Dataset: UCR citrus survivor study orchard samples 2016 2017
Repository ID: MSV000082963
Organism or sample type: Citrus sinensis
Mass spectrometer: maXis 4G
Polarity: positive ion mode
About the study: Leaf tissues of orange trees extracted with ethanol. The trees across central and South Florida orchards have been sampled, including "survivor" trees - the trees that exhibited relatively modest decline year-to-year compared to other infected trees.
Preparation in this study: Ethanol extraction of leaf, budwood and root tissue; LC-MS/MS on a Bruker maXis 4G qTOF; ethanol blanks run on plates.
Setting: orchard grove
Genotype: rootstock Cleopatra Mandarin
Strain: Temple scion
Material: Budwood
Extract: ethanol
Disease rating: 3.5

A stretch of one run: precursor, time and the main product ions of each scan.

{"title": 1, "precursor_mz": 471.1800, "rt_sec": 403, "msms": [[130.0713,46],[131.0440,82],[159.0427,94],[159.1172,59],[169.0650,90],[175.0386,310],[176.0425,67],[186.0608,51],[187.0400,53],[189.0243,48],[189.0526,791],[190.0321,56],[199.0395,61],[203.0692,556],[204.0757,51],[215.0719,58],[227.0662,94],[229.0848,66],[237.0896,62],[245.1172,61],[255.0988,205],[269.1135,154],[270.1281,142],[271.1053,51],[277.0333,53],[283.1321,224],[284.1534,75],[297.1457,202],[298.9059,61],[335.1452,50],[349.0715,155],[363.0831,106],[459.2149,61],[468.2156,74],[469.2346,48],[471.1830,999]]}

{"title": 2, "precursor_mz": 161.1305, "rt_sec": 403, "msms": [[84.9573,27],[105.0696,175],[111.9966,57],[119.0809,79],[120.0907,79],[121.0391,59],[134.9882,32],[153.9706,57],[159.1137,57],[161.1298,999]]}

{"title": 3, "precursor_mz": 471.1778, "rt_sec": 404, "msms": [[107.0884,79],[115.0508,42],[131.0479,48],[159.0437,61],[161.0502,42],[175.0371,421],[187.1060,44],[189.0521,727],[190.0580,140],[198.1081,45],[201.0486,50],[203.0694,595],[204.0720,55],[216.0757,66],[229.0787,75],[229.1211,92],[231.1210,61],[241.0850,159],[244.1054,45],[255.0999,260],[257.1267,70],[269.1183,381],[283.1316,88],[295.1312,70],[297.1510,130],[298.1488,111],[309.1550,64],[349.0702,213],[350.0723,83],[363.0894,54],[377.1013,48],[392.8633,47],[422.1035,57],[449.9105,44],[463.1086,44],[471.1808,999]]}

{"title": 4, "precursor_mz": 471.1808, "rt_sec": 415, "msms": [[100.9851,89],[130.0665,96],[141.0677,139],[171.1147,96],[172.9662,158],[175.0368,355],[189.0526,999],[203.0654,154],[214.0604,185],[221.0887,150],[229.0787,228],[241.0435,135],[255.1045,100],[281.0292,116],[283.1631,93],[325.2994,143],[350.0768,96],[356.9093,108],[359.3719,100],[359.9034,150],[361.0679,112],[363.0604,100],[370.8084,100],[390.8782,123],[392.8599,100],[403.8569,104],[415.0051,120],[415.1133,135],[426.8852,93],[438.1375,108],[439.8510,116],[446.8571,131],[451.1916,93],[452.7981,93],[454.1921,100],[471.1821,964]]}

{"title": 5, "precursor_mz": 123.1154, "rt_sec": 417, "msms": [[88.0222,127],[95.0817,108],[123.1158,999]]}

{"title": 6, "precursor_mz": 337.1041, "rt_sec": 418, "msms": [[95.0862,83],[157.0938,62],[201.1710,31],[219.0574,93],[233.9966,46],[234.9359,36],[235.0982,57],[236.9337,39],[242.0662,62],[256.0035,54],[262.0043,44],[263.9409,62],[269.0823,59],[279.0546,41],[295.1787,65],[297.1316,62],[302.9213,106],[304.8901,46],[306.0029,49],[307.0855,44],[325.1520,57],[330.9244,83],[331.2477,31],[333.1648,54],[335.0638,44],[335.1389,103],[335.2154,106],[337.1027,999]]}

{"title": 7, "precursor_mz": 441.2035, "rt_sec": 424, "msms": [[107.0829,170],[117.0650,78],[128.0616,100],[131.0495,145],[145.0681,210],[159.0705,71],[159.0861,100],[165.0670,87],[183.0775,154],[189.0525,999],[191.0728,129],[198.0952,76],[203.0662,281],[211.1087,98],[212.0759,76],[239.1380,163],[255.0966,109],[281.1136,187],[283.1258,120],[284.1309,107],[300.8945,69],[307.1275,80],[309.1425,330],[310.1487,112],[319.0958,198],[319.1427,69],[333.1153,87],[359.1425,69],[360.1315,76],[368.3895,82],[385.1396,174],[386.1382,85],[394.3817,89],[414.0813,74],[414.8643,69],[441.2056,963]]}

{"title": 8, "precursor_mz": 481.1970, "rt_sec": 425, "msms": [[122.0668,52],[149.0515,48],[193.0224,68],[199.1145,50],[201.0983,44],[229.0868,62],[251.0719,79],[265.0827,232],[273.8538,73],[305.0464,58],[305.3429,73],[330.3578,68],[336.8582,73],[347.0973,79],[378.9820,48],[379.0123,70],[380.8388,64],[386.8566,44],[387.1075,48],[397.2597,52],[400.4899,66],[412.4218,46],[415.4983,44],[417.2575,60],[432.8411,52],[433.1120,44],[434.8204,44],[437.2113,48],[440.9309,66],[443.2115,44],[449.0161,54],[449.9183,62],[450.8568,52],[463.8133,48],[479.2684,60],[481.1989,999]]}

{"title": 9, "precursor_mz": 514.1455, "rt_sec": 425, "msms": [[117.0699,90],[134.0591,93],[158.9596,87],[169.0481,90],[173.0444,80],[177.0482,80],[187.0331,154],[189.0527,77],[198.0619,77],[201.0396,103],[216.0665,77],[230.0484,119],[243.1080,116],[244.0558,296],[255.0611,87],[259.0845,80],[263.1502,125],[264.0709,103],[272.0523,569],[273.0575,530],[281.0478,80],[283.1311,141],[285.0409,100],[311.8800,125],[324.0590,177],[327.8740,90],[360.4442,80],[388.8341,148],[402.9013,84],[406.6606,90],[408.9044,106],[454.7940,119],[471.1789,273],[490.8424,84],[507.9438,116],[514.1445,999]]}

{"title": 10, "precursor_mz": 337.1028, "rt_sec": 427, "msms": [[110.0164,68],[143.0446,59],[161.0220,82],[168.8709,51],[175.0446,62],[207.8909,82],[229.0466,73],[232.9334,85],[258.8834,56],[264.1869,104],[266.9420,68],[276.9096,68],[278.9066,116],[284.9419,40],[289.9340,65],[292.9059,73],[295.1294,51],[312.9387,54],[314.9125,68],[330.9392,45],[333.2142,51],[333.9276,40],[335.2159,48],[337.1021,999]]}

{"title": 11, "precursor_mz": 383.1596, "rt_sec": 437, "msms": [[106.0663,75],[134.0586,999],[141.0707,69],[147.1106,167],[161.0937,141],[177.1669,81],[187.0704,147],[218.1157,852],[232.1034,69],[248.0475,92],[249.1056,107],[257.1450,87],[272.0998,81],[272.9881,69],[282.1693,107],[291.1340,150],[295.2259,78],[299.8964,72],[306.9233,110],[309.1632,81],[312.8752,121],[314.1904,78],[317.3620,92],[323.1644,107],[323.1900,170],[323.6891,231],[327.8982,81],[332.1986,107],[334.6924,78],[347.1791,69],[349.3745,84],[352.1553,101],[373.9256,127],[379.0720,78],[380.8644,95],[383.1618,514]]}

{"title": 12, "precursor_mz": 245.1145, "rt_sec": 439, "msms": [[88.9542,50],[131.0406,57],[139.0512,35],[147.0407,44],[150.0739,32],[159.0377,30],[162.0045,42],[169.0111,42],[177.0533,30],[178.1140,41],[185.0941,39],[187.0336,96],[189.0585,23],[190.0597,144],[200.9401,50],[205.1224,39],[210.0594,48],[213.0501,41],[219.0796,48],[221.9247,42],[222.9581,53],[230.0914,30],[233.0528,39],[240.9439,78],[243.0903,103],[245.1155,999]]}

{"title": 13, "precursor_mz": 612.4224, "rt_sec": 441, "msms": [[98.0632,36],[135.1179,56],[161.0947,38],[169.1051,38],[183.9089,41],[199.1442,41],[204.0164,38],[209.1396,36],[210.1388,38],[213.1168,37],[225.1608,40],[229.0834,42],[231.1367,66],[256.1874,47],[279.1743,59],[285.2253,43],[287.9227,42],[295.2443,77],[372.2411,45],[377.1379,41],[384.2184,40],[384.8846,46],[401.8264,36],[432.8147,55],[433.3214,42],[451.3333,54],[467.8245,37],[483.4738,36],[489.3121,38],[492.3411,54],[513.3437,60],[518.7939,42],[594.4127,46],[601.0112,42],[603.4050,45],[612.4265,999]]}

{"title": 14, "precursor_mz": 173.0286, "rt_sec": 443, "msms": [[84.9565,137],[88.0091,88],[98.9975,83],[122.0173,230],[132.0052,93],[140.0579,78],[143.9966,98],[147.0330,127],[148.9718,147],[150.0125,999],[161.0369,118],[167.9463,113],[170.0414,122]]}

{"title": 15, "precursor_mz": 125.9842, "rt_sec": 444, "msms": [[84.9573,999],[102.9690,161],[123.0571,105],[125.9859,101]]}

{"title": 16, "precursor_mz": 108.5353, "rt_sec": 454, "msms": [[87.0027,999],[95.0102,322],[96.0082,338]]}

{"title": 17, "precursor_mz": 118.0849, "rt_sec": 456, "msms": [[94.9425,45],[97.0083,110],[99.9878,104],[118.0843,999]]}

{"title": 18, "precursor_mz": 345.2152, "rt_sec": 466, "msms": [[82.0345,22],[84.9564,14],[120.9644,181],[123.0387,11],[138.9768,28],[155.0855,14],[201.0502,10],[228.0624,21],[233.0905,208],[243.0957,22],[245.8311,10],[251.0996,105],[274.1052,14],[282.0935,22],[284.8484,17],[298.0418,23],[299.9111,22],[304.3660,18],[312.8933,19],[323.8026,28],[323.9514,9],[329.2864,11],[338.8951,21],[343.1333,16],[345.2176,999]]}

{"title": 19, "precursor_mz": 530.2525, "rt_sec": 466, "msms": [[131.0474,78],[147.0773,20],[159.0435,36],[187.0409,29],[189.0155,33],[189.0531,999],[190.0324,21],[190.0573,68],[191.0661,25],[199.0387,21],[201.0588,21],[203.0690,233],[204.0722,57],[215.0730,28],[229.0873,57],[243.1013,48],[255.1027,102],[269.1151,38],[283.0481,20],[283.1325,242],[284.1307,78],[309.1469,24],[361.0664,21],[363.0914,68],[377.1017,121],[451.2565,22],[485.1931,799],[486.1981,324],[487.1573,23],[487.2021,64],[504.2068,22],[516.4617,24],[530.2531,148]]}

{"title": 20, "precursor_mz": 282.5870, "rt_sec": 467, "msms": [[154.0698,21],[155.0827,27],[159.0448,26],[168.0512,29],[183.0749,36],[210.0675,53],[211.0751,28],[225.0927,28],[250.0533,21],[262.0291,25],[262.0744,220],[263.0729,28],[265.0630,51],[270.9943,21],[271.0801,999],[271.2457,31],[271.2907,37],[272.0882,44],[273.0751,27],[280.0852,236]]}

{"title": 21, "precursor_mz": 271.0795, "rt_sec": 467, "msms": [[143.0312,27],[151.1464,38],[154.9336,51],[155.0863,29],[159.0425,41],[167.0806,29],[168.0446,70],[181.0238,32],[182.0450,51],[183.0775,36],[189.0553,27],[202.0835,33],[209.0090,32],[210.0675,86],[210.9053,34],[229.0717,48],[235.0560,51],[236.9814,37],[237.2209,27],[248.9330,32],[250.0040,30],[250.0491,33],[257.0621,41],[261.7893,38],[262.0281,58],[262.0754,259],[265.0596,27],[266.0645,38],[268.9450,51],[271.0790,999]]}

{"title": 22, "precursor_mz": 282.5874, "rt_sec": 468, "msms": [[155.0831,26],[159.0405,59],[177.0499,20],[181.0649,41],[186.0555,29],[189.0525,33],[210.0662,51],[211.0716,44],[225.0880,41],[243.0652,23],[261.7697,21],[262.0766,182],[263.0961,21],[269.9164,23],[271.0787,999],[272.0802,75],[280.0840,314],[281.0742,23]]}

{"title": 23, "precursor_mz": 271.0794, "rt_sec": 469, "msms": [[138.0728,89],[140.0103,51],[155.0834,102],[159.0355,47],[160.9207,53],[169.9280,38],[172.0717,35],[173.0513,51],[181.0598,75],[184.9979,53],[187.9807,35],[210.0626,35],[211.0086,47],[211.9663,57],[212.0412,49],[220.0444,42],[223.9223,44],[225.0835,40],[231.9225,78],[241.0128,38],[243.9267,40],[250.9313,33],[262.0775,324],[263.0685,64],[271.0779,999]]}

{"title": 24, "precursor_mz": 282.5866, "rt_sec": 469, "msms": [[152.0650,23],[159.0377,22],[168.0374,30],[181.0546,25],[183.0732,24],[189.0561,39],[195.0524,23],[210.0651,95],[225.0856,27],[261.0487,28],[262.0740,227],[262.3079,22],[263.0796,29],[264.0722,29],[265.0585,29],[271.0277,34],[271.0794,999],[272.0820,79],[274.8063,22],[280.0851,434],[280.3010,34]]}

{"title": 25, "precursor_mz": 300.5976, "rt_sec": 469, "msms": [[104.0931,78],[150.0336,70],[159.0372,55],[165.0700,64],[167.9894,56],[177.0517,109],[183.0815,53],[198.0551,60],[204.2324,74],[210.0646,119],[211.0710,62],[224.0479,70],[225.0890,55],[237.0596,72],[243.1083,62],[247.0336,53],[254.9413,64],[256.0625,97],[257.0689,62],[262.0773,590],[269.9182,55],[271.0379,55],[271.0822,639],[271.1312,70],[271.2772,55],[271.7830,56],[275.9207,58],[276.9355,130],[280.0876,892],[280.2214,62],[280.3135,82],[287.0861,103],[288.7881,70],[289.0586,146],[289.0906,999],[294.0662,56]]}

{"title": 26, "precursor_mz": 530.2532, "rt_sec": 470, "msms": [[131.0496,88],[159.0437,70],[171.0442,21],[175.0361,36],[187.0399,54],[189.0200,42],[189.0530,999],[190.0565,55],[199.0307,21],[203.0434,25],[203.0716,150],[204.0684,31],[211.0743,31],[215.0631,31],[217.0884,50],[229.0868,93],[230.0842,28],[255.1016,118],[257.1261,22],[269.1147,59],[283.1309,133],[284.1373,69],[309.1476,47],[363.0895,72],[377.1018,71],[378.0974,37],[389.0995,26],[391.1140,38],[485.1948,881],[486.1971,286],[487.2044,23],[530.2609,55]]}

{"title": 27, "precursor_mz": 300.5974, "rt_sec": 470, "msms": [[101.0582,39],[155.0829,43],[166.0243,40],[168.0455,41],[177.0449,41],[179.0958,40],[182.0702,76],[197.0965,37],[209.0264,32],[209.0567,36],[210.0673,135],[225.0911,47],[232.9246,33],[236.9476,31],[237.0057,44],[244.1066,31],[248.9366,31],[251.0139,35],[252.0542,44],[259.0598,41],[261.0089,45],[262.0736,393],[262.3040,32],[266.8892,36],[271.0783,450],[271.1734,32],[271.2455,45],[271.2929,52],[272.0670,35],[280.0843,455],[280.3491,40],[281.0926,41],[289.0906,999],[290.0506,72],[297.9160,31],[298.0946,150]]}

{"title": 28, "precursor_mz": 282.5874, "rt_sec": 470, "msms": [[98.9936,45],[105.9525,58],[138.9954,37],[146.9876,36],[153.0704,66],[165.0698,87],[168.0376,30],[169.0506,39],[180.0924,31],[181.0662,31],[187.0450,34],[208.0477,32],[210.8991,31],[211.0726,31],[213.0798,42],[221.9262,36],[225.0894,81],[228.0277,36],[229.0961,51],[235.9788,54],[236.0614,46],[245.0488,32],[250.8766,30],[251.0635,37],[256.0522,41],[257.0508,39],[262.0084,39],[262.0742,347],[264.0740,52],[266.0673,37],[271.0796,999],[271.2737,30],[272.0952,75],[275.2443,39],[276.0666,67],[280.0820,327]]}

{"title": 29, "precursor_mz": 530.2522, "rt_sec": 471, "msms": [[131.0462,96],[189.0525,588],[190.0573,97],[199.0377,30],[203.0453,30],[203.0694,121],[204.0315,28],[204.0699,28],[215.0690,46],[217.0869,48],[229.0861,46],[255.0993,78],[269.1100,55],[276.9026,25],[283.1280,138],[286.0815,25],[287.0760,54],[295.1354,36],[309.1496,60],[363.0827,57],[369.0547,28],[377.1013,36],[389.0964,58],[391.1168,37],[429.5018,26],[440.0161,32],[452.5058,25],[461.8126,29],[485.1945,999],[486.1452,37],[486.2039,344],[487.1976,46],[488.7971,27],[493.9081,25],[528.1575,56],[530.2492,125]]}

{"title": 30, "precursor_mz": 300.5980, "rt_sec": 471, "msms": [[146.0984,76],[160.0440,73],[168.0452,73],[186.0524,79],[187.0441,85],[195.0597,63],[210.0607,85],[224.8948,95],[225.0829,101],[228.9177,85],[230.9240,190],[231.0967,152],[233.0165,85],[243.0827,57],[248.9364,139],[250.9123,107],[252.9077,66],[262.0779,326],[265.0628,92],[269.8960,95],[270.9330,101],[270.9637,107],[271.0813,202],[271.3132,85],[276.9366,70],[279.1048,57],[280.0498,89],[280.0864,436],[283.0680,89],[287.0986,82],[289.0917,999],[290.0928,89],[292.0951,104],[293.8866,85],[293.9563,73],[298.8922,155]]}

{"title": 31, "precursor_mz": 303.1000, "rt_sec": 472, "msms": [[121.0991,45],[123.1164,43],[142.0722,43],[145.0972,129],[149.1362,57],[155.0807,46],[157.0337,48],[160.0799,46],[182.0693,114],[184.0574,53],[186.0507,50],[190.9654,65],[192.8845,45],[195.0491,48],[201.1644,196],[210.8958,48],[222.0505,55],[239.9303,46],[240.0895,60],[242.9019,55],[248.9416,52],[259.0255,45],[262.0712,276],[263.0739,77],[264.0760,71],[270.0442,60],[270.1385,62],[271.0768,103],[271.2919,69],[280.0258,55],[280.0852,500],[284.9200,46],[289.0917,999],[290.0889,81],[294.1849,55],[298.0949,46]]}

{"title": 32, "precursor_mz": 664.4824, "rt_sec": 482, "msms": [[81.0303,65],[81.0688,34],[95.0843,36],[107.0839,50],[109.1012,22],[119.0836,44],[121.0993,35],[125.0558,105],[133.1007,41],[135.1157,30],[147.1150,43],[149.1320,25],[159.0319,35],[161.1293,22],[163.1463,253],[164.1494,35],[177.0427,50],[195.0515,52],[203.1780,227],[204.1810,38],[217.0718,32],[221.1889,110],[222.1914,23],[235.0847,52],[243.1705,264],[244.1737,35],[261.1815,27],[279.1105,42],[319.1425,30],[345.2388,999],[346.2428,147],[361.2032,49],[379.2140,244],[380.2181,58],[481.2839,25],[565.3420,23]]}

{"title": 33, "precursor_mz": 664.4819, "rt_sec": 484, "msms": [[81.0300,94],[81.0704,21],[125.0559,112],[147.1159,31],[163.1470,121],[183.0966,24],[195.0538,24],[203.1779,87],[217.0756,20],[221.1881,51],[243.1704,288],[244.1735,27],[261.1793,32],[345.2390,999],[346.2417,137],[379.2138,80]]}

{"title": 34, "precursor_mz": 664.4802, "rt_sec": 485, "msms": [[81.0322,75],[125.0568,167],[143.0658,28],[153.1051,26],[163.1463,83],[183.0946,47],[203.1755,70],[221.1901,30],[243.1712,272],[244.1730,22],[261.1719,21],[339.1137,21],[345.2390,999],[346.2418,167],[415.6985,24],[534.8232,25],[582.2484,21]]}

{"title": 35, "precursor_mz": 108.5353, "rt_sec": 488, "msms": [[88.0031,149],[96.0086,101],[96.5095,53],[97.0146,144],[98.5120,999],[98.5631,53],[103.5464,67]]}

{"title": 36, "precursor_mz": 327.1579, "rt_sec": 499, "msms": [[115.9977,44],[147.1185,39],[169.0550,39],[171.0883,36],[175.0408,55],[177.0916,50],[183.0826,32],[185.0562,32],[203.0302,41],[206.1984,51],[209.0517,41],[213.0528,89],[215.1030,39],[227.0665,72],[229.0781,39],[239.0782,41],[240.0790,62],[241.0465,171],[241.0812,36],[242.9163,50],[243.0989,44],[247.0568,39],[250.9385,55],[253.0860,113],[259.0937,44],[260.9311,41],[263.0066,46],[264.9228,34],[269.0897,53],[269.9147,50],[271.0941,999],[272.0981,120],[285.1062,46],[306.9192,43],[325.1598,39],[327.1607,888]]}

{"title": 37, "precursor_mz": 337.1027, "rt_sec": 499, "msms": [[99.9844,90],[145.0047,99],[145.0581,127],[177.0511,66],[178.0239,111],[183.0850,82],[199.1085,74],[221.8639,90],[233.0070,78],[248.9217,82],[259.0923,53],[267.0467,90],[269.8945,86],[274.8922,70],[275.1180,82],[276.8800,123],[296.6986,156],[297.8955,111],[305.9570,148],[306.0968,119],[308.9089,107],[310.8305,78],[315.0980,115],[315.1844,74],[315.9163,103],[316.1596,136],[318.8628,111],[330.3907,78],[333.7225,103],[335.0905,90],[337.1029,999]]}

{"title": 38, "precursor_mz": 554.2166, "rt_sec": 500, "msms": [[185.0566,31],[214.9187,29],[245.0769,33],[270.0909,47],[307.0021,55],[308.0572,77],[310.1115,69],[311.0732,38],[324.0892,50],[328.9234,29],[336.2706,34],[338.1071,80],[339.1031,51],[359.8511,35],[364.1264,34],[376.1057,38],[387.3663,31],[390.1103,35],[400.9320,29],[402.8251,29],[416.8109,31],[418.8844,46],[444.9771,38],[455.8396,29],[484.0251,29],[484.1246,42],[495.3545,87],[505.1872,46],[510.6909,35],[510.8781,31],[520.7769,33],[536.2043,132],[540.7748,50],[547.8389,48],[552.2061,98],[554.2180,999]]}

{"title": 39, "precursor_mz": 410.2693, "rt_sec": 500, "msms": [[86.0173,46],[121.0232,99],[133.0720,42],[160.0009,46],[160.9866,46],[164.0713,161],[167.0161,39],[180.0297,60],[180.0645,584],[181.0666,79],[195.0509,54],[217.1081,60],[286.2385,51],[291.0727,45],[317.9106,56],[328.1917,63],[329.8855,70],[346.8739,42],[348.8643,39],[349.1373,56],[352.8920,57],[355.8604,39],[357.4053,51],[365.3395,53],[366.0404,49],[368.8880,105],[370.8870,70],[379.1014,53],[384.9189,51],[386.8984,46],[387.1143,45],[388.8597,59],[388.8922,49],[389.4590,60],[393.1414,42],[410.2681,999]]}

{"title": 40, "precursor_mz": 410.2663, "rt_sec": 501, "msms": [[83.0845,33],[110.9713,38],[121.0274,101],[122.0287,35],[135.1118,68],[164.0708,116],[165.0662,44],[180.0285,33],[180.0628,502],[181.0631,37],[188.1059,34],[197.0125,34],[212.9866,34],[229.0914,38],[248.1273,123],[255.1080,35],[256.8901,34],[262.9069,37],[288.8297,37],[315.9002,33],[322.3871,45],[334.8619,35],[335.2230,46],[336.8466,41],[336.8808,48],[358.8915,37],[370.3712,38],[370.8812,124],[373.1156,34],[381.3909,35],[385.8260,34],[387.2581,38],[388.8890,60],[393.8919,56],[402.8434,40],[410.2679,999]]}
